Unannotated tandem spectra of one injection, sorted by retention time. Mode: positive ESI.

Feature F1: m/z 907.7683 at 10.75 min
very strong, 50-100%: 226.9521 | strong, 20-50%: 362.9211; 430.9079; 907.7599 | medium, 5-20%: 158.9658; 200.9446; 223.0667; 294.9373; 299.0655; 301.0643; 355.0572; 429.0796; 498.8997; 566.9024 | weak, 0-5%: 371.1130; 450.7898; 607.3466; 625.5126

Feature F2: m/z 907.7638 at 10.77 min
very strong, 50-100%: 226.9491 | strong, 20-50%: 362.9276; 430.9078; 907.7681 | medium, 5-20%: 106.9707; 158.9647; 166.1306; 223.0659; 226.9026; 227.9538; 294.9390; 326.9508; 362.8736; 498.8916; 566.8878; 603.5427; 623.4730; 625.5071

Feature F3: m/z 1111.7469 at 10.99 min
very strong, 50-100%: 226.9526 | strong, 20-50%: 158.9611 | medium, 5-20%: 362.9241; 430.9196; 498.9117; 566.8951 | weak, 0-5%: 226.8656; 227.9538; 420.9062; 430.8466; 498.8760; 1065.0527

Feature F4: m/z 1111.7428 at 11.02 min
very strong, 50-100%: 158.9644; 226.9523 | medium, 5-20%: 227.9568; 362.9288; 430.8877; 430.9159; 498.9075; 907.7901; 908.8024; 910.7820 | weak, 0-5%: 158.9096; 352.9121; 499.8874; 566.8929; 702.8828; 907.6236; 907.7002; 908.6890

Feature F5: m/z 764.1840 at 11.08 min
very strong, 50-100%: 764.1785 | strong, 20-50%: 226.9510 | medium, 5-20%: 167.0518; 169.0518; 216.9261; 218.9196; 221.0619; 227.9504; 239.0925; 283.0343; 299.0641; 301.0632; 302.0391; 352.8828; 357.0556; 360.0278; 361.0165; 415.0372

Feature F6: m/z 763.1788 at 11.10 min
very strong, 50-100%: 763.1747 | strong, 20-50%: 299.0593 | medium, 5-20%: 158.9666; 167.0543; 168.0553; 225.0430; 226.9479; 227.0407; 239.0939; 240.0951; 241.0914; 300.0620; 301.0549; 355.0644; 359.0308; 360.0237; 361.0168; 417.0311

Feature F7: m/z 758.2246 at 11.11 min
very strong, 50-100%: 299.0615; 359.0245 | strong, 20-50%: 167.0551; 225.0431; 239.0933; 300.0615; 355.0722; 415.0376; 429.0871 | medium, 5-20%: 226.9473; 240.0988; 281.0494; 301.0631; 344.9663; 360.0182; 417.0371; 430.0891; 503.0981

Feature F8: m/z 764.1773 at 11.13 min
very strong, 50-100%: 764.1800 | strong, 20-50%: 167.0555; 226.9484; 299.0645 | medium, 5-20%: 200.9497; 216.9228; 218.9179; 241.0832; 283.0390; 285.0101; 300.0612; 301.0533; 302.0510; 343.0201; 357.0677; 359.0323; 361.0196; 417.0361

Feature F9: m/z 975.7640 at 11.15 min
very strong, 50-100%: 226.9520; 907.7767 | strong, 20-50%: 362.9175; 430.9165; 908.7830 | medium, 5-20%: 158.9601; 216.9200; 294.9448; 498.9069; 602.5252; 623.4628; 625.5198; 627.5129; 907.6035; 908.6428; 909.7627; 909.8008; 910.7990

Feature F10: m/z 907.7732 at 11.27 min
very strong, 50-100%: 226.9509 | strong, 20-50%: 362.9169; 430.9195; 907.7754 | medium, 5-20%: 227.9380; 228.9559; 294.9394; 566.8954 | weak, 0-5%: 158.9616; 216.9233; 276.9547; 362.8674; 394.8936; 469.0793; 605.5576; 623.5024; 624.5208; 627.4884

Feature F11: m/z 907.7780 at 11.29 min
very strong, 50-100%: 226.9512; 907.7728 | strong, 20-50%: 294.9378; 362.9239; 430.9072 | medium, 5-20%: 158.9665; 498.8912; 605.5336; 623.4998; 625.5237; 626.5306 | weak, 0-5%: 200.9415; 227.9605; 256.9648; 298.0196; 362.8554; 500.8800; 602.5137

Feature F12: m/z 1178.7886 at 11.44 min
very strong, 50-100%: 226.9511 | medium, 5-20%: 158.9588; 294.9398; 362.9184; 430.9172; 498.8929; 566.8878; 634.8745; 770.8588; 838.8586; 907.7910; 908.7554 | weak, 0-5%: 178.9814; 572.4191; 634.8148; 702.8510; 770.8058

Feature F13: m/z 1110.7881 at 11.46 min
very strong, 50-100%: 226.9505; 430.9118 | strong, 20-50%: 158.9611 | medium, 5-20%: 228.9484; 294.9427; 304.9890; 362.9290; 430.8681; 498.8851; 499.9146; 566.9018; 567.9037; 634.8333; 634.8785; 702.8546; 907.7668

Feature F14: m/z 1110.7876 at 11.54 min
very strong, 50-100%: 226.9509 | strong, 20-50%: 158.9641; 430.9115 | medium, 5-20%: 159.9677; 294.9390; 362.9115; 430.8467; 431.8968; 498.8830; 566.8970; 634.8520; 702.8721; 907.7749; 908.7715 | weak, 0-5%: 158.9307; 499.8976; 561.0103; 909.7705

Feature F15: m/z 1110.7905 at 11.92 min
very strong, 50-100%: 226.9511; 362.9270; 430.9138 | strong, 20-50%: 158.9662; 566.8799 | medium, 5-20%: 216.9284; 268.9619; 270.9759; 294.9287; 299.1238; 363.9354; 430.8604; 498.9001; 634.8913; 702.8312; 702.8814; 770.8230; 770.8627

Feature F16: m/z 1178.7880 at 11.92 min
very strong, 50-100%: 226.9518; 430.9178 | strong, 20-50%: 294.9387; 362.9273; 566.8718; 566.9073; 634.8747 | medium, 5-20%: 158.9608; 227.9430; 430.8503; 431.9271; 498.9049; 564.9007; 567.8270; 567.8866; 702.8582; 770.8685; 838.8520

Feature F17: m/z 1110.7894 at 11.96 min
very strong, 50-100%: 226.9492; 362.9195; 430.9084 | strong, 20-50%: 498.8923 | medium, 5-20%: 158.9617; 294.9312; 428.9391; 430.8211; 431.9182; 498.8136; 498.8501; 566.8593; 566.8937; 567.8618; 634.8405; 634.8842; 702.8394; 907.6824

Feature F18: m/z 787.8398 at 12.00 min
very strong, 50-100%: 226.9503 | strong, 20-50%: 158.9627; 243.9436 | medium, 5-20%: 176.0734; 184.0748; 200.9270; 200.9467; 227.9482; 240.9723; 270.9827; 293.0972; 311.0063; 312.0419; 313.0511; 362.9175; 379.9094; 430.9126; 447.8881

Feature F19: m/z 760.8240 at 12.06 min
very strong, 50-100%: 226.9504 | strong, 20-50%: 216.9225; 218.9176; 352.8854 | medium, 5-20%: 135.0037; 158.9633; 184.0735; 200.9583; 218.0756; 270.9818; 294.9356; 362.9240; 420.8849; 430.9145 | weak, 0-5%: 162.0549; 227.9578; 284.9195; 422.8770

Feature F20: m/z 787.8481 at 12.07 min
very strong, 50-100%: 226.9495 | strong, 20-50%: 158.9601; 243.9390 | medium, 5-20%: 135.0009; 162.9920; 176.0645; 184.0708; 200.9558; 227.9296; 270.9696; 294.9343; 308.9242; 362.9309; 383.0037; 430.9331; 447.9077; 514.9828; 648.5257

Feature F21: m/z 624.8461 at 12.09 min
very strong, 50-100%: 226.9513; 622.0259 | strong, 20-50%: 158.9649; 216.9228 | medium, 5-20%: 218.9240; 477.9831; 540.0101; 558.0108; 622.9823; 623.0480 | weak, 0-5%: 184.9843; 200.9567; 283.2657; 284.9088; 297.2741; 393.9626; 621.8330; 622.9081

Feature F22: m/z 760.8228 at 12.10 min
very strong, 50-100%: 226.9513 | strong, 20-50%: 158.9626; 216.9223 | medium, 5-20%: 135.0022; 184.0752; 200.9570; 218.9167; 294.9321; 352.8936; 362.9282; 420.8885; 422.8793 | weak, 0-5%: 227.9635; 228.9557; 270.9775; 285.9257; 420.8631; 556.8535

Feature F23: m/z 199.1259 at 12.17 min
very strong, 50-100%: 181.1153 | medium, 5-20%: 153.0483; 169.0509; 169.0812; 170.0882; 182.1037 | weak, 0-5%: 115.0292; 132.9544; 148.9801; 150.9835; 154.0280; 154.0496; 155.0432; 169.0136; 171.0772; 173.0301; 185.1149; 187.9708

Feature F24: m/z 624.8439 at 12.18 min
very strong, 50-100%: 622.0311 | strong, 20-50%: 216.9254; 226.9535 | medium, 5-20%: 158.9410; 158.9642; 200.9491; 218.9257; 456.0034; 477.9855; 540.0049; 541.0213; 558.0143; 622.9526; 623.0283 | weak, 0-5%: 125.9897; 352.8771; 475.9580; 477.9528

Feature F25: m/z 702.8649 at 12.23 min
very strong, 50-100%: 226.9508 | strong, 20-50%: 158.9639 | medium, 5-20%: 362.9271 | weak, 0-5%: 227.9520; 294.9401; 430.9179

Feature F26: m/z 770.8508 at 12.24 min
very strong, 50-100%: 226.9513 | medium, 5-20%: 158.9639; 294.9372; 362.9254; 430.9106 | weak, 0-5%: 227.9574; 363.9298

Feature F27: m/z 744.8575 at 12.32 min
very strong, 50-100%: 200.9523; 226.9512 | strong, 20-50%: 336.9258 | medium, 5-20%: 158.9654; 184.0749; 362.9066; 404.9157 | weak, 0-5%: 123.0361; 135.0028; 201.9405; 216.9160; 294.8963; 325.2036; 340.9632; 407.8424; 472.8987; 507.7592; 544.2250

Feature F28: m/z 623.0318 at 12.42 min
very strong, 50-100%: 540.0027; 623.0331 | strong, 20-50%: 393.9724; 455.9839; 475.9935; 477.9858; 558.0184 | medium, 5-20%: 289.9419; 331.9554; 351.9618; 353.9447; 395.9651; 413.9728; 415.9759; 416.9594; 457.9856; 476.9922; 541.0088

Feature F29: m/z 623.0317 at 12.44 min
very strong, 50-100%: 540.0050; 623.0320 | strong, 20-50%: 393.9683; 475.9932; 477.9902; 558.0178 | medium, 5-20%: 289.9472; 292.9249; 331.9515; 351.9561; 353.9564; 395.9620; 413.9774; 415.9689; 455.9882; 457.9855; 541.0156; 559.0237

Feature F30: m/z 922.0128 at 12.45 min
very strong, 50-100%: 922.0177 | strong, 20-50%: 301.1410 | medium, 5-20%: 301.0978; 302.1382 | weak, 0-5%: 286.9957; 288.9193; 359.0518; 644.0209; 789.9937

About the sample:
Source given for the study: animalia
Mass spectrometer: maXis
Preparation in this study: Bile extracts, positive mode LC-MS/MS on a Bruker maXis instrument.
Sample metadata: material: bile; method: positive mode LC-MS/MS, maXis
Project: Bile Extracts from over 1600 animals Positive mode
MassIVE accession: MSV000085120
